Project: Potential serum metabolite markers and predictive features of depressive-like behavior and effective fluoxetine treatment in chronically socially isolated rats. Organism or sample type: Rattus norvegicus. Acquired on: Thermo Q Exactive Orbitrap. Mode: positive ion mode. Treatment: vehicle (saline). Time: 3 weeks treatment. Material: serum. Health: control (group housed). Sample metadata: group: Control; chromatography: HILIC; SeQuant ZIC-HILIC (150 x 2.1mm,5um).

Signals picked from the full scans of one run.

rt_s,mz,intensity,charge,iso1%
6,84.057,4.0e5,-,-
6,67.042,1.3e5,-,-
13,388.253,2.5e4,-,-
13,60.081,2.5e4,-,-
17,83.069,6.0e4,-,-
21,158.117,2.7e4,-,-
24,61.040,4.4e5,-,-
24,105.042,2.9e5,-,-
28,83.075,2.5e4,-,-
31,67.042,1.4e5,-,-
35,84.057,3.5e5,-,-
38,108.068,3.6e5,-,-
38,139.988,2.0e4,-,-
42,146.980,9.2e5,-,-
42,130.086,4.3e5,-,-
42,83.053,6.3e4,-,-
42,83.069,5.5e4,-,-
42,368.424,4.9e4,-,-
42,112.050,4.3e4,-,-
46,104.107,7.6e5,-,-
46,88.039,6.9e5,-,-
46,83.069,5.2e4,-,-
46,76.039,3.3e4,-,-
46,230.247,2.2e4,-,-
53,706.611,1.5e6,-,-
53,896.768,3.9e5,-,-
53,416.266,3.8e5,-,-
53,599.502,1.4e5,-,-
56,445.366,1.6e6,1,36
56,317.210,1.4e6,-,-
56,119.085,1.3e6,-,-
56,319.226,1.2e6,-,-
56,279.231,1.2e6,-,-
56,297.241,1.1e6,-,-
56,315.194,9.8e5,-,-
56,335.221,8.6e5,-,-
56,277.215,8.3e5,-,-
56,117.070,8.0e5,-,-
56,131.085,7.2e5,-,-
56,299.200,6.3e5,-,-
56,872.767,6.2e5,1,69
56,333.205,6.2e5,-,-
56,874.782,5.9e5,1,59
56,165.091,5.7e5,-,-
56,121.101,5.2e5,-,-
56,105.070,5.2e5,-,-
56,133.101,4.7e5,-,-
56,149.096,4.2e5,-,-
56,207.057,4.2e5,-,-
56,115.054,4.2e5,-,-
56,351.215,3.9e5,-,-
56,129.070,3.8e5,-,-
56,152.070,3.7e5,-,-
56,848.766,3.5e5,1,70
56,194.117,3.5e5,-,-
56,846.751,3.0e5,-,-
56,109.101,3.0e5,-,-
56,132.080,2.6e5,-,-
56,128.107,2.6e5,-,-
56,282.278,2.0e5,-,-
56,137.096,1.8e5,-,-
56,267.171,1.2e5,-,-
56,209.054,1.1e5,-,-
59,183.101,1.3e6,-,-
59,556.440,8.3e5,-,-
59,73.065,4.9e5,-,-
59,293.210,4.1e5,-,-
59,251.184,3.8e5,-,-
59,171.149,3.7e5,-,-
59,123.080,3.4e5,-,-
59,235.169,3.0e5,-,-
59,614.482,2.3e5,-,-
59,83.049,2.2e5,-,-
59,139.075,1.7e5,-,-
59,125.096,1.7e5,-,-
59,169.085,1.6e5,-,-
59,209.117,1.1e5,-,-
59,171.138,7.2e4,-,-
62,114.091,1.5e6,-,-
62,61.040,1.3e6,-,-
62,84.057,1.2e6,1,5
62,179.117,1.1e6,-,-
62,106.065,5.4e5,-,-
62,627.533,4.2e5,-,-
62,226.143,4.0e5,-,-
62,139.111,3.4e5,-,-
62,212.128,2.4e5,-,-
62,67.042,2.4e5,-,-
62,101.071,2.2e5,-,-
62,306.205,2.1e5,-,-
62,284.330,1.9e5,-,-
62,166.086,1.3e5,-,-
62,180.101,1.1e5,-,-
62,120.080,1.1e5,-,-
66,206.117,4.0e5,-,-
66,170.117,2.8e5,-,-
66,461.397,2.2e5,-,-
66,192.138,2.0e5,-,-
66,196.133,1.5e5,-,-
66,144.080,1.4e5,-,-
69,142.077,1.5e6,-,-
69,141.069,1.1e6,-,-
69,208.133,9.6e5,1,12
69,169.064,4.5e5,-,-
69,128.062,3.9e5,-,-
69,125.015,3.0e5,-,-
69,168.080,2.7e5,-,-
69,182.096,2.3e5,-,-
69,187.030,2.2e5,-,-
69,162.023,2.1e5,-,-
69,153.065,1.5e5,-,-
69,137.071,1.5e5,-,-
69,180.029,1.5e5,-,-
69,108.081,8.5e4,-,-
69,227.175,3.4e4,-,-
73,216.101,2.5e5,-,-
73,301.215,2.5e5,-,-
73,150.091,1.6e5,-,-
73,131.089,2.3e4,-,-
76,183.101,1.7e6,-,-
76,236.083,1.3e6,-,-
76,386.135,1.3e6,1,19
76,88.039,4.8e5,-,-
76,224.037,3.3e5,-,-
76,151.086,2.9e5,-,-
76,111.055,2.3e5,-,-
76,205.097,2.1e5,-,-
76,177.102,1.7e5,-,-
76,158.096,1.4e5,-,-
76,130.061,7.5e4,-,-
76,648.378,5.8e4,-,-
79,335.221,2.0e5,-,-
79,324.216,1.9e5,-,-
79,178.086,9.1e4,-,-
83,207.038,1.6e6,1,17
83,163.030,1.5e6,-,-
83,142.077,1.4e6,-,-
83,179.025,1.3e6,-,-
83,141.070,1.1e6,1,14
83,238.062,8.8e5,1,14
83,128.062,7.9e5,-,-
83,241.076,4.9e5,-,-
83,195.057,4.7e5,-,-
83,166.086,4.4e5,-,-
83,115.054,4.1e5,-,-
83,168.080,3.7e5,-,-
83,193.042,3.6e5,-,-
83,60.019,3.5e5,-,-
83,170.072,3.3e5,-,-
83,252.158,2.8e5,-,-
83,169.076,2.7e5,-,-
83,242.062,2.7e5,-,-
83,608.381,2.4e5,-,-
83,120.081,2.2e5,-,-
83,178.041,2.1e5,-,-
83,161.071,2.0e5,-,-
83,208.096,1.6e5,-,-
83,149.015,1.3e5,-,-
83,183.038,1.3e5,-,-
83,60.518,1.3e5,-,-
83,296.185,1.2e5,-,-
83,139.030,9.7e4,-,-
83,146.072,7.8e4,-,-
83,348.216,6.0e4,-,-
83,155.117,5.3e4,-,-
86,433.280,1.6e6,1,23
86,151.096,1.3e6,-,-
86,212.149,1.2e6,-,-
86,140.107,7.6e5,-,-
86,168.123,7.1e5,-,-
86,239.139,5.7e5,-,-
86,184.096,3.9e5,-,-
86,130.065,2.6e5,-,-
86,302.195,2.0e5,-,-
86,173.078,1.4e5,-,-
86,251.185,1.2e5,-,-
86,158.117,1.0e5,-,-
86,177.112,9.0e4,-,-
86,214.107,8.9e4,-,-
90,202.107,4.1e5,-,-
90,297.144,4.1e5,-,-
90,288.180,2.4e5,-,-
90,226.143,1.7e5,-,-
90,133.086,1.3e5,-,-
90,237.123,9.2e4,-,-
93,60.045,1.5e6,-,-
93,327.200,1.0e6,-,-
93,209.092,7.1e5,-,-
93,186.112,6.9e5,-,-
93,285.075,6.8e5,-,-
93,158.081,6.2e5,-,-
93,89.071,5.6e5,-,-
93,196.096,5.1e5,-,-
93,201.102,4.7e5,-,-
93,143.081,4.4e5,-,-
93,101.071,3.5e5,-,-
93,172.096,3.3e5,-,-
93,152.070,3.2e5,-,-
93,160.096,3.0e5,-,-
93,255.112,2.7e5,-,-
93,212.128,2.5e5,-,-
93,125.071,2.4e5,-,-
93,155.081,2.4e5,-,-
93,144.102,2.2e5,-,-
93,198.112,2.0e5,-,-
93,181.097,1.9e5,-,-
93,183.112,1.8e5,-,-
93,188.070,1.8e5,-,-
93,140.070,1.6e5,-,-
93,211.107,1.5e5,-,-
93,142.086,1.2e5,-,-
93,251.138,1.1e5,-,-
93,125.096,9.1e4,-,-
93,206.081,8.4e4,-,-
93,216.122,8.0e4,-,-
93,228.122,7.4e4,-,-
93,133.063,5.9e4,-,-
93,79.041,5.3e4,-,-
96,208.133,1.3e6,-,-
96,111.055,1.2e6,-,-
96,219.112,6.0e5,-,-
96,169.097,5.2e5,-,-
96,240.068,4.5e5,-,-
96,240.065,4.1e5,-,-
96,341.180,2.8e5,-,-
96,141.066,2.4e5,-,-
96,225.123,2.2e5,-,-
96,213.123,1.9e5,-,-
96,301.117,1.4e5,-,-
96,110.060,1.4e5,-,-
96,242.065,1.3e5,-,-
96,128.070,1.2e5,-,-
96,112.075,9.0e4,-,-
96,118.122,7.6e4,-,-
96,133.101,6.4e4,-,-
96,76.039,5.6e4,-,-
96,88.112,5.4e4,-,-
96,371.370,5.0e4,-,-
96,294.227,3.3e4,-,-
99,142.077,5.9e5,-,-
99,179.025,5.5e5,-,-
99,61.040,5.4e5,-,-
99,104.070,3.1e5,-,-
99,128.107,2.7e5,-,-
99,206.044,2.6e5,-,-
99,152.107,2.4e5,-,-
103,239.138,1.2e6,1,15
103,472.274,1.1e6,-,-
103,177.102,9.0e5,-,-
103,402.232,8.9e5,-,-
103,222.067,5.8e5,-,-
103,195.112,4.6e5,-,-
103,138.055,4.2e5,-,-
103,499.183,3.3e5,-,-
103,134.096,2.7e5,-,-
103,151.086,2.3e5,-,-
103,241.076,2.0e5,-,-
103,144.065,1.6e5,-,-
103,105.110,4.0e4,-,-
103,101.037,3.4e4,-,-
106,202.107,6.5e5,-,-
106,96.044,5.6e5,-,-
106,184.096,4.4e5,-,-
106,149.107,3.1e5,-,-
106,171.112,1.6e5,-,-
106,264.114,1.2e5,-,-
106,207.149,7.2e4,-,-
106,368.351,6.2e4,-,-
106,124.100,2.6e4,-,-
109,108.044,1.5e6,-,-
109,146.980,1.1e6,-,-
109,516.299,1.1e6,-,-
109,205.133,9.9e5,-,-
109,269.094,5.9e5,-,-
109,128.062,5.2e5,-,-
109,178.089,4.7e5,-,-
109,446.258,4.5e5,-,-
109,114.091,3.9e5,-,-
109,110.020,8.0e4,-,-
109,420.259,6.3e4,-,-
109,83.050,5.6e4,-,-
109,82.052,5.2e4,-,-
112,255.064,8.4e5,-,-
112,243.101,7.7e5,-,-
112,61.040,5.1e5,-,-
112,340.084,4.1e5,-,-
112,74.096,3.2e5,-,-
112,83.069,1.0e5,-,-
112,154.086,9.4e4,-,-
112,125.009,9.2e4,-,-
112,167.081,8.0e4,-,-
112,103.955,7.7e4,-,-
112,132.055,6.3e4,-,-
116,130.065,5.4e5,-,-
116,475.334,4.6e5,1,25
116,769.208,3.3e5,1,47
116,199.107,2.1e5,-,-
116,102.055,1.2e5,-,-
116,106.052,4.1e4,-,-
116,328.320,3.3e4,-,-
119,127.050,2.6e5,-,-
119,490.284,2.2e5,-,-
119,173.128,1.9e5,-,-
119,209.042,1.2e5,-,-
119,83.052,1.0e5,-,-
122,408.203,1.1e6,-,-
122,126.091,1.0e6,-,-
122,560.326,9.7e5,1,19
122,125.107,2.9e5,-,-
122,410.200,2.8e5,-,-
122,245.091,2.6e5,-,-
122,224.111,1.8e5,-,-
122,542.842,6.1e4,-,-
125,224.068,1.2e6,1,25
125,207.049,8.8e5,-,-
125,224.065,7.5e5,-,-
125,221.110,7.1e5,1,11
125,61.040,5.0e5,-,-
125,64.016,3.8e5,-,-
125,164.073,3.6e5,-,-
125,82.048,3.2e5,-,-
125,207.044,2.6e5,-,-
125,130.077,2.6e5,-,-
125,166.034,2.5e5,-,-
125,370.366,1.6e5,-,-
125,207.040,1.6e5,-,-
125,221.128,1.5e5,-,-
125,89.038,1.2e5,-,-
125,390.335,1.2e5,-,-
125,128.081,9.6e4,-,-
125,143.073,9.4e4,-,-
125,127.053,9.0e4,-,-
125,246.065,8.0e4,-,-
125,144.088,7.5e4,-,-
125,83.040,6.7e4,-,-
125,139.030,5.7e4,-,-
125,171.104,5.4e4,-,-
129,165.046,1.6e6,-,-
129,374.136,1.1e6,-,-
129,151.030,1.0e6,1,11
129,153.069,8.6e5,1,11
129,138.994,8.2e5,-,-
129,141.010,7.5e5,1,9
129,168.080,3.9e5,1,17
129,166.049,3.9e5,-,-
129,144.093,3.8e5,-,-
129,143.085,3.8e5,-,-
129,178.041,2.7e5,-,-
129,125.020,2.3e5,-,-
129,224.041,1.8e5,-,-
129,182.036,1.7e5,-,-
129,179.069,1.7e5,-,-
129,144.056,1.7e5,-,-
129,77.038,1.5e5,-,-
129,167.039,1.5e5,-,-
129,219.173,1.2e5,-,-
129,171.080,1.2e5,-,-
129,226.117,9.3e4,-,-
129,167.048,9.0e4,-,-
129,224.126,6.3e4,-,-
129,116.007,5.6e4,-,-
129,115.050,4.9e4,-,-
132,128.062,1.3e6,1,11
132,129.069,9.0e5,1,14
132,248.083,8.5e5,1,16
132,84.057,7.7e5,-,-
132,115.054,7.1e5,1,15
132,140.026,6.9e5,-,-
132,447.158,6.4e5,1,26
132,154.077,4.8e5,-,-
132,227.078,4.7e5,-,-
132,118.065,3.9e5,-,-
132,116.061,2.9e5,-,-
132,152.026,2.9e5,-,-
132,140.991,2.8e5,-,-
132,172.088,2.8e5,-,-
132,142.023,2.5e5,-,-
132,226.062,2.1e5,-,-
132,209.043,1.9e5,-,-
132,114.010,1.8e5,-,-
132,101.037,1.6e5,-,-
132,137.014,1.5e5,-,-
132,170.096,1.5e5,-,-
132,138.009,1.4e5,-,-
132,149.015,1.3e5,-,-
132,223.075,1.2e5,-,-
132,80.049,9.1e4,-,-
132,542.822,8.4e4,-,-
132,63.022,7.8e4,-,-
132,67.054,7.4e4,-,-
132,76.039,7.1e4,-,-
132,82.042,5.7e4,-,-
135,747.143,9.1e5,-,-
135,604.352,8.1e5,1,35
135,83.057,6.7e5,-,-
135,67.042,3.0e5,-,-
135,534.310,1.5e5,-,-
135,236.083,1.2e5,-,-
135,224.133,1.2e5,-,-
135,154.023,9.7e4,-,-
